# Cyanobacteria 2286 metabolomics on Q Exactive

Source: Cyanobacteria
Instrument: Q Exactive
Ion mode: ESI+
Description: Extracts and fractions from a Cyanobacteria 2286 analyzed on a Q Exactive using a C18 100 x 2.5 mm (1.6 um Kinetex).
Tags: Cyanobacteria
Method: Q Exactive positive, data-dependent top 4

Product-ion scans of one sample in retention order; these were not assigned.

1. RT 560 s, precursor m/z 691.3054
79.9606 152
79.9655 137
192.8597 58
260.0750 62
357.1484 999
368.3909 56
374.3517 61
529.3703 62
549.4367 68
691.3065 70

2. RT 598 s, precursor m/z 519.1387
73.0471 120
91.0575 454
149.0452 202
167.0557 467
239.0949 90
281.0518 180
283.0313 183
299.0625 999
344.9771 147
415.0391 117

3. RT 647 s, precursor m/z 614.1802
73.0476 237
91.0576 999
167.0565 243
239.0962 209
241.0947 177
287.0106 177
301.0629 188
357.0688 499
358.0715 241
359.0690 255
